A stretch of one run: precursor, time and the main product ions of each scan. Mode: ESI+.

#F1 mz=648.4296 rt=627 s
117.091 = 35, 175.127 = 33, 447.287 = 30, 467.299 = 28, 505.330 = 42, 621.409 = 27, 628.750 = 32, 629.085 = 60, 645.664 = 30, 648.429 = 999

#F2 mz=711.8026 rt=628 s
446.269 = 21, 447.287 = 23, 505.322 = 24, 662.766 = 34, 663.104 = 32, 663.437 = 59, 663.777 = 41, 678.928 = 30, 692.123 = 24, 711.801 = 999

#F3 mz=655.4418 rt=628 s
380.242 = 599, 402.248 = 809, 409.262 = 441, 431.271 = 999, 433.271 = 515, 438.281 = 658, 447.283 = 615, 460.288 = 564, 467.805 = 480, 489.312 = 570

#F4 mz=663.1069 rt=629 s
373.229 = 13, 389.246 = 11, 431.268 = 9, 447.291 = 9, 460.293 = 11, 467.303 = 8, 491.311 = 8, 549.347 = 8, 563.368 = 8, 663.108 = 999

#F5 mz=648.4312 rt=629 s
175.130 = 18, 389.248 = 21, 438.280 = 30, 447.282 = 19, 505.326 = 18, 525.343 = 19, 563.367 = 28, 621.408 = 31, 645.667 = 16, 648.431 = 999

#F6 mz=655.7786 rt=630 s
344.212 = 639, 380.242 = 816, 389.245 = 999, 402.250 = 857, 409.260 = 912, 431.274 = 681, 433.268 = 685, 447.285 = 683, 489.312 = 839, 653.415 = 614

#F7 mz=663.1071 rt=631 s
117.089 = 8, 375.230 = 10, 409.257 = 8, 431.273 = 13, 433.268 = 8, 460.295 = 9, 491.315 = 8, 563.364 = 11, 621.403 = 9, 663.107 = 999

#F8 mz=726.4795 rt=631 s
333.183 = 12, 389.245 = 17, 409.259 = 14, 439.269 = 14, 447.283 = 9, 497.313 = 12, 497.826 = 10, 563.365 = 12, 679.453 = 10, 726.481 = 999

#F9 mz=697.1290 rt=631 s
389.246 = 17, 419.259 = 30, 447.284 = 21, 648.106 = 22, 648.429 = 48, 648.766 = 64, 649.105 = 22, 656.673 = 19, 679.439 = 23, 697.129 = 999

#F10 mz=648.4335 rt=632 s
351.219 = 11, 389.244 = 17, 438.283 = 14, 447.288 = 15, 467.302 = 15, 505.328 = 14, 621.412 = 12, 645.663 = 17, 645.916 = 14, 648.434 = 999

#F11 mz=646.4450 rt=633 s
117.091 = 580, 380.238 = 348, 389.246 = 443, 409.260 = 425, 438.282 = 444, 447.287 = 999, 467.302 = 502, 505.327 = 769, 563.370 = 492, 621.407 = 621

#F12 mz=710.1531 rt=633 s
117.090 = 593, 380.240 = 407, 388.238 = 474, 389.245 = 730, 446.281 = 595, 504.317 = 481, 505.324 = 547, 662.771 = 722, 663.108 = 999, 663.442 = 410

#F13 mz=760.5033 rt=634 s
446.285 = 31, 475.296 = 23, 648.096 = 23, 648.429 = 29, 711.470 = 99, 711.810 = 131, 712.143 = 92, 712.477 = 48, 712.809 = 35, 760.504 = 999

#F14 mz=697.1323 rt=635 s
409.259 = 11, 424.267 = 9, 438.278 = 11, 447.287 = 9, 477.297 = 9, 511.331 = 10, 648.096 = 13, 648.433 = 10, 648.765 = 12, 697.133 = 999

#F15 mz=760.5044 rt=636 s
151.087 = 22, 648.435 = 22, 648.759 = 17, 697.126 = 23, 711.476 = 30, 711.801 = 39, 712.141 = 61, 712.474 = 22, 712.809 = 18, 760.504 = 999

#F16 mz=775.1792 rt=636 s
117.089 = 46, 425.252 = 27, 438.283 = 35, 496.322 = 20, 648.099 = 24, 697.130 = 21, 726.138 = 21, 726.481 = 28, 726.809 = 22, 775.179 = 999

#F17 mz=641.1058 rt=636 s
117.089 = 381, 351.219 = 530, 380.241 = 500, 389.246 = 554, 409.260 = 999, 409.757 = 412, 438.283 = 785, 447.287 = 566, 467.302 = 587, 505.325 = 389

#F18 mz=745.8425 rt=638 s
395.252 = 18, 439.281 = 18, 496.335 = 20, 696.811 = 56, 697.144 = 56, 697.475 = 113, 697.816 = 37, 698.148 = 22, 698.488 = 17, 745.844 = 999

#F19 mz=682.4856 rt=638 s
117.095 = 14, 331.214 = 10, 389.263 = 11, 409.278 = 11, 438.301 = 15, 447.307 = 17, 467.324 = 12, 505.348 = 11, 679.478 = 10, 682.486 = 999

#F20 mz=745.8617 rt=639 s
402.768 = 14, 417.281 = 14, 555.375 = 13, 563.388 = 14, 682.477 = 18, 696.825 = 46, 697.158 = 35, 697.498 = 48, 697.831 = 18, 745.863 = 999

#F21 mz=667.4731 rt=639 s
117.096 = 40, 158.969 = 28, 389.256 = 34, 447.309 = 31, 467.821 = 31, 487.330 = 29, 648.133 = 73, 648.452 = 56, 648.794 = 51, 667.474 = 999

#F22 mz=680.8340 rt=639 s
117.094 = 499, 402.266 = 517, 431.295 = 999, 433.290 = 641, 447.307 = 738, 467.324 = 531, 489.329 = 583, 491.332 = 692, 505.352 = 619, 607.421 = 529

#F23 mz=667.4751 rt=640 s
175.136 = 20, 380.256 = 25, 409.283 = 22, 438.300 = 30, 447.309 = 44, 648.123 = 30, 648.458 = 18, 648.785 = 20, 649.127 = 18, 667.476 = 999

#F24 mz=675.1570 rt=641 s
373.250 = 593, 375.248 = 640, 389.270 = 846, 402.773 = 685, 431.295 = 999, 447.307 = 862, 460.316 = 621, 460.821 = 619, 467.321 = 589, 489.335 = 632

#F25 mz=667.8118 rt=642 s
175.139 = 19, 186.129 = 15, 380.257 = 15, 409.278 = 20, 409.781 = 15, 438.300 = 15, 447.306 = 24, 496.349 = 18, 563.399 = 15, 667.812 = 999

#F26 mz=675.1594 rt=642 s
117.096 = 737, 373.246 = 844, 375.247 = 755, 380.257 = 806, 402.268 = 902, 409.279 = 811, 431.791 = 877, 460.315 = 855, 467.326 = 999, 496.348 = 718

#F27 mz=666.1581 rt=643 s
117.095 = 602, 380.260 = 640, 389.262 = 644, 409.280 = 550, 438.304 = 964, 447.308 = 900, 467.323 = 999, 467.825 = 603, 563.393 = 783, 621.438 = 552

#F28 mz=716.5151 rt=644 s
99.085 = 24, 197.121 = 20, 447.312 = 27, 621.442 = 27, 667.480 = 49, 667.815 = 82, 668.147 = 81, 668.486 = 47, 697.165 = 29, 716.515 = 999

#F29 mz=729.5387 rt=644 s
380.260 = 257, 417.282 = 204, 438.303 = 227, 447.309 = 219, 682.155 = 698, 682.490 = 999, 682.824 = 720, 683.160 = 264, 683.495 = 192, 726.519 = 360

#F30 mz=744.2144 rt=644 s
371.257 = 438, 497.340 = 430, 525.362 = 471, 696.830 = 506, 697.153 = 575, 737.530 = 548, 740.520 = 706, 740.856 = 538, 741.194 = 999, 741.522 = 506

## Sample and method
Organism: Mus musculus
Instrument: maXis
Run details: treatment stage: Pre-treatment; method: C18 reverse phase, positive ESI LC-MS/MS; material: feces; treatment: 6SL in drinking water; time: d0 pre treatment
Repository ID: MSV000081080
